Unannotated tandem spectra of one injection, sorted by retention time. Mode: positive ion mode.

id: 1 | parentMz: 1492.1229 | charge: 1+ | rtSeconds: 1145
m/z        I
732.6494   79
733.6233   94
734.6133   52
746.6929   7
747.5810   11
748.6902   9
758.6044   64
759.6329   100
760.6447   60
772.6600   7
773.6323   18
774.6536   10
780.6686   7
1433.2490  8
//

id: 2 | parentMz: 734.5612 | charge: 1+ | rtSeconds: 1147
m/z        I
184.0486   100
185.0543   27
186.0483   13
478.2714   2
691.7148   1
//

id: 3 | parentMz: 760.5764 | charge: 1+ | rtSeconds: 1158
m/z        I
125.0001   2
184.0736   100
184.0983   1
185.0772   23
186.0779   9
//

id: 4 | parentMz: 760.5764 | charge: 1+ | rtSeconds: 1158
m/z        I
184.0216   100
185.0233   26
186.0311   8
413.2343   1
441.2224   1
478.3592   3
506.2524   2
701.7056   2
717.5140   2
//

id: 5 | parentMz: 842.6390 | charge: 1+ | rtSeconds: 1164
m/z        I
504.6168   2
558.3856   2
560.4057   6
656.6248   2
657.6755   24
659.6321   4
701.5832   16
741.4535   4
760.6245   10
782.7445   10
783.6061   39
784.6576   100
811.2341   2
824.1966   2
//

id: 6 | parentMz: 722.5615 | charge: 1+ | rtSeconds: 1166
m/z        I
184.0529   3
184.0736   100
185.0772   27
186.0780   12
722.5567   5
//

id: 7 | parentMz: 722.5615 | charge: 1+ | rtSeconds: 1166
m/z        I
184.0767   100
185.0555   33
186.0697   11
364.3340   1
498.4492   1
598.6305   13
705.4157   3
//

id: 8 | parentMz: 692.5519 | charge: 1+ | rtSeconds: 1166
m/z        I
184.0358   100
185.0168   30
186.0463   13
425.3928   1
450.3506   2
451.3781   5
452.3156   3
481.4139   1
482.5289   1
551.4728   2
649.6565   2
//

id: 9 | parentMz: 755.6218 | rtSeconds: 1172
m/z        I
184.0706   100
185.0635   20
186.0584   5
483.3895   2
571.5315   3
572.5312   2
695.5208   14
696.5558   11
//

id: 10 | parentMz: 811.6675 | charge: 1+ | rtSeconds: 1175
m/z        I
184.1167   19
185.1108   5
207.9883   6
506.4974   4
529.3624   3
605.7354   4
714.6298   7
752.4862   7
753.7332   100
769.7650   3
776.7173   4
793.8098   4
794.6783   6
811.6555   12
//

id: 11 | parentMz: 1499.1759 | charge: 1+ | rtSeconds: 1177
m/z        I
746.5546   100
747.6654   3
752.8337   13
753.6604   94
760.5638   15
766.6904   1
767.6714   14
929.6025   5
936.6844   5
1440.2859  6
//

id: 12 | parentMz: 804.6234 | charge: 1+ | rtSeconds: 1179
m/z        I
96.8829    5
120.8337   5
125.0554   5
184.0737   100
197.0687   11
247.2781   5
338.9915   6
550.1912   5
554.3759   6
605.5511   43
619.5736   9
661.4106   6
663.5433   9
794.1194   5
//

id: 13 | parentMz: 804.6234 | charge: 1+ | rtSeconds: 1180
m/z        I
184.1881   8
465.3881   4
504.4596   2
604.9323   8
605.6215   100
606.3115   3
619.6320   39
631.6923   12
663.5548   32
744.9619   3
745.7728   4
746.7307   88
761.5610   4
786.5703   4
//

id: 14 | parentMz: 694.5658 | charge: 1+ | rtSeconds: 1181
m/z        I
125.0001   1
184.0738   100
184.0980   1
184.1026   2
185.0774   28
186.0782   13
694.5693   1
//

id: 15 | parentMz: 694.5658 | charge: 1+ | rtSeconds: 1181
m/z        I
184.1116   100
185.1189   33
186.1189   12
484.4626   1
651.6162   1
//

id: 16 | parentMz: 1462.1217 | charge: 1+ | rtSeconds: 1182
m/z        I
714.5798   2
716.5187   93
717.2329   2
730.5310   11
746.5437   100
760.5371   14
768.6167   2
769.6005   4
770.5685   2
899.5714   7
929.5815   7
1402.9694  5
//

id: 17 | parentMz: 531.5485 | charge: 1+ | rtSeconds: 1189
m/z        I
105.0012   3
225.0182   2
252.2434   2
259.3130   11
262.7546   2
271.3130   100
289.3230   19
323.9843   4
366.0466   2
455.9033   3
457.4500   3
475.5184   2
492.9355   3
506.3212   3
//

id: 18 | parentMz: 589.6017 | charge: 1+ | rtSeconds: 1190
m/z        I
163.0783   8
195.1861   7
265.3194   15
277.3487   15
307.3459   11
335.3299   8
477.8868   9
481.4203   15
501.5700   9
513.6572   67
519.5958   6
531.5801   100
571.6641   9
572.6519   6
//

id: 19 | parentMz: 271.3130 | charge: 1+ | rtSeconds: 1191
m/z        I
80.0971    17
81.9425    100
100.1186   34
123.1227   86
135.0593   76
172.1629   38
184.0977   13
197.1471   54
//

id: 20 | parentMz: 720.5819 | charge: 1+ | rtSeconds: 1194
m/z        I
184.0357   100
185.0253   29
186.0095   12
677.5220   4
//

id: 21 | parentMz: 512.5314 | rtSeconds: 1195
m/z        I
102.0836   2
149.1913   3
157.1896   4
171.9655   1
218.2560   10
254.2944   6
266.3339   8
272.3350   7
284.3564   5
294.3645   2
386.3115   1
480.7892   2
482.5596   100
493.5949   42
//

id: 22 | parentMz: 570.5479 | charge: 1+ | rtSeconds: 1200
m/z        I
121.1281   5
123.1026   4
135.1426   10
149.1095   6
153.1767   4
163.1568   3
198.1576   2
207.2033   3
225.2549   44
272.3294   100
310.3622   2
328.3774   13
496.5661   14
514.4802   2
//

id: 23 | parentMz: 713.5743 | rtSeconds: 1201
m/z        I
570.6127   11
571.6425   15
572.5807   100
//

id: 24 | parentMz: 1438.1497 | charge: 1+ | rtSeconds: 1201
m/z        I
718.5889   66
719.6169   100
720.6121   59
732.6394   10
733.7238   15
734.6650   7
804.7697   1
805.7543   1
843.6603   1
901.8096   7
902.6415   6
903.6517   6
1378.5358  3
1379.2782  7
//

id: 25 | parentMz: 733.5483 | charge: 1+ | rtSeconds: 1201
m/z        I
120.9665   61
145.9982   6
164.0089   100
184.0739   24
225.2219   5
272.2975   4
401.2076   4
419.2189   4
448.2831   8
570.5493   88
592.5311   74
610.5411   3
690.5082   13
733.5505   3
//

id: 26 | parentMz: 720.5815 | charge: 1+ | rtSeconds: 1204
m/z        I
104.1068   1
184.0447   1
184.0494   2
184.0735   100
185.0771   28
186.0779   12
720.5786   1
//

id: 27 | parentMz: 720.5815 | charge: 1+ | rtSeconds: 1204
m/z        I
184.0518   100
185.0412   29
186.0373   12
//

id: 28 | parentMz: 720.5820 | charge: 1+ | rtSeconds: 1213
m/z        I
104.1070   1
125.0001   1
184.0736   100
184.1026   2
185.0772   27
186.0779   12
//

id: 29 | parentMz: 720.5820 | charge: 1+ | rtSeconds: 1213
m/z        I
184.0432   100
185.0550   31
186.0607   13
677.6042   1
720.5836   5
//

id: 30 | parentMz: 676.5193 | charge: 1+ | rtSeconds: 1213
m/z        I
95.0854    4
121.1010   3
266.2841   8
267.2869   8
268.2904   4
311.2584   65
312.2619   100
313.2649   62
364.2624   9
365.2648   14
366.2648   6
439.2986   2
535.5090   5
658.5012   3
//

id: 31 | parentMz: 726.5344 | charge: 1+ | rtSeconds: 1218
m/z        I
164.0591   4
266.3223   2
269.2178   1
361.3178   19
362.3121   35
363.3051   26
364.2969   68
365.2859   100
366.2795   52
585.5108   15
603.5851   1
682.5621   1
683.5219   36
708.5057   41
//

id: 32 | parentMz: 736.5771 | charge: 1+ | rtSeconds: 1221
m/z        I
125.0000   1
184.0533   2
184.0738   100
185.0773   25
186.0781   10
//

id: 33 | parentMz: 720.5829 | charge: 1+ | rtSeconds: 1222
m/z        I
125.0002   2
184.0738   100
184.1026   1
185.0773   26
186.0782   12
//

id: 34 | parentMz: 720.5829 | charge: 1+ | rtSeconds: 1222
m/z        I
184.0500   100
185.0516   31
186.0725   13
483.5155   1
//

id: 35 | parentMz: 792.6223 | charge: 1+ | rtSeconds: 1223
m/z        I
184.0132   18
486.9291   2
552.3894   2
605.6742   5
606.6705   7
607.5989   43
612.5686   2
651.5573   100
669.6600   2
733.5693   42
734.5952   80
735.2769   4
749.4608   5
774.6938   13
//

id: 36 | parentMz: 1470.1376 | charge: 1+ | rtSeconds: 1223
m/z        I
734.5890   65
735.6038   100
736.6036   48
748.5991   9
749.5989   15
750.6180   7
820.6681   1
917.6151   4
918.6403   6
919.6396   4
1410.2562  1
1411.1239  4
//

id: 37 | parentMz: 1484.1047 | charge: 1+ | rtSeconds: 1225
m/z        I
478.2147   26
718.8131   43
734.5776   19
748.6239   44
749.6770   100
752.4569   69
758.6814   41
766.6703   10
768.6362   48
1022.8030  38
1104.2726  21
1112.3944  37
1156.7161  28
1228.9379  15
//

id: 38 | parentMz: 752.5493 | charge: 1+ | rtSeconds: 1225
m/z        I
361.3338   7
362.3181   13
364.3520   75
365.3266   100
366.3252   51
387.3482   27
388.3519   61
389.3752   51
390.3882   38
391.3374   39
392.3378   25
611.5729   11
709.5175   14
734.7077   59
//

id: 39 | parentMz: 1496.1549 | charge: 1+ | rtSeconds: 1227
m/z        I
734.5581   61
735.6014   95
736.5920   48
748.5792   13
749.6511   18
760.6286   59
761.6201   100
762.6151   59
774.6941   13
775.6294   16
776.6630   9
918.6698   7
944.6871   8
1437.2024  11
//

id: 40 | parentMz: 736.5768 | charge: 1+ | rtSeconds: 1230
m/z        I
184.0737   100
184.0973   1
184.1030   1
185.0773   26
186.0780   12
//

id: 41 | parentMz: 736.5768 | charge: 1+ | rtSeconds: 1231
m/z        I
184.0409   100
185.0331   27
186.0426   11
497.4971   1
//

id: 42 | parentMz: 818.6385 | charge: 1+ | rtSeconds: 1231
m/z        I
184.0627   48
578.3478   7
633.4892   9
677.6547   12
758.6965   1
759.4333   2
760.6005   100
761.2215   2
774.7540   1
799.6248   1
//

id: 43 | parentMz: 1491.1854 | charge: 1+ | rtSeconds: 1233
m/z        I
713.7092   3
730.1283   2
730.9097   9
731.6011   58
745.6779   3
760.5490   100
761.6166   2
774.5989   10
884.5505   2
914.6400   2
942.1379   3
943.0664   20
943.6849   100
1432.1355  2
//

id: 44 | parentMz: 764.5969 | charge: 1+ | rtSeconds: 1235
m/z        I
125.0006   1
184.0737   100
184.0983   2
185.0773   43
186.0781   46
187.0815   11
188.0827   2
//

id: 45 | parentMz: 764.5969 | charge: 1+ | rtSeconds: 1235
m/z        I
184.0292   100
185.0568   47
186.0365   48
187.0427   13
188.1024   1
500.4760   1
623.6454   2
705.5179   3
//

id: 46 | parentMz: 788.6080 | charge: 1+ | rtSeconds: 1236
m/z        I
184.0502   100
185.0479   28
186.0632   11
506.6829   1
522.5788   1
523.4615   2
//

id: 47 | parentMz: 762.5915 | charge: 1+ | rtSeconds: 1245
m/z        I
184.0665   100
185.0685   25
186.0710   10
378.3909   2
385.3767   2
//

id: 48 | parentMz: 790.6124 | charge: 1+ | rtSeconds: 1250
m/z        I
120.9664   2
125.0002   2
164.0088   4
184.0430   1
184.0739   100
185.0775   44
186.0783   41
187.0817   9
188.0827   1
339.2918   1
627.5432   2
649.5183   7
//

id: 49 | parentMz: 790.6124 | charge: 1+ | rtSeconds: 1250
m/z        I
184.0393   100
185.0588   44
186.0407   38
187.0471   7
506.5695   2
523.2990   1
524.5034   2
525.4890   2
606.7302   1
649.5803   21
667.7557   2
731.5500   10
747.5097   24
//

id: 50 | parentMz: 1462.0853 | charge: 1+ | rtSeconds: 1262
m/z        I
577.5521   41
578.2921   13
603.6282   100
717.4368   11
718.5182   3
731.9882   13
740.6885   19
741.5837   6
743.8532   62
744.6606   8
762.6328   37
815.8362   37
1206.2113  32
1443.7423  19
//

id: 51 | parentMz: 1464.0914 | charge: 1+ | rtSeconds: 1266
m/z        I
577.7230   15
578.6499   100
603.5472   67
604.8053   3
678.6882   37
717.3322   5
718.6621   20
719.6784   41
720.8998   36
732.7557   42
744.5070   17
745.7327   45
786.8612   39
1445.9065  19
//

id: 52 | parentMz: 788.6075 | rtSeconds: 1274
m/z        I
125.0002   1
184.0738   100
184.0989   1
184.1035   1
185.0774   19
186.0781   6
//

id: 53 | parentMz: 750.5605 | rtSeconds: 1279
m/z        I
124.9997   1
146.9821   2
164.0087   2
184.0737   100
185.0773   25
186.0781   10
626.5219   2
707.4919   3
//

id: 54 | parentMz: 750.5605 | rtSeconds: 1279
m/z        I
184.0645   100
185.1164   25
186.1530   6
364.3861   4
387.3860   7
390.3527   4
392.3593   9
609.7529   7
625.5673   5
626.5836   26
627.5989   5
663.6047   10
706.5538   26
707.5680   24
//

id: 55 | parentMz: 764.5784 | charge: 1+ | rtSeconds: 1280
m/z        I
184.0886   3
280.3368   4
361.3206   2
378.3214   100
387.3172   51
387.9746   1
404.3044   10
406.3193   2
510.4187   1
623.5472   2
663.4821   1
721.5693   1
746.5774   15
//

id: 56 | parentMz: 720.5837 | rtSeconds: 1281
m/z        I
184.0372   100
185.0539   23
186.0680   12
478.5214   2
479.4083   4
480.3704   4
482.4426   1
579.7000   1
//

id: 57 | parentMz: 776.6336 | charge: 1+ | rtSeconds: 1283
m/z        I
184.0069   100
185.0020   22
186.0397   7
364.2983   1
385.3285   8
392.2661   22
635.6211   2
651.5742   1
652.6417   6
732.5726   5
733.5660   9
758.5894   5
776.6443   9
//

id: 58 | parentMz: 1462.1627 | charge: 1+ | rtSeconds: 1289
m/z        I
478.2625   1
480.4063   1
504.3411   1
718.5535   86
719.2023   2
732.5598   12
744.5724   100
758.6129   12
803.6976   1
901.6538   7
927.0957   2
927.7157   6
1403.2155  4
//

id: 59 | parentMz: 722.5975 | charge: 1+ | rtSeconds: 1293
m/z        I
125.0000   1
184.0454   1
184.0533   2
184.0738   100
185.0773   28
186.0781   11
//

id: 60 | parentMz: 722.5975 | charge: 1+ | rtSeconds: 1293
m/z        I
184.0759   100
185.0812   32
186.0747   10
//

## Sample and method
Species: Homo sapiens
Acquired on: LTQ Orbitrap Velos
Treatment: viral protein NSP4 plasmid
Time: 48 h
Material: cells
Strain: HEK293T
Data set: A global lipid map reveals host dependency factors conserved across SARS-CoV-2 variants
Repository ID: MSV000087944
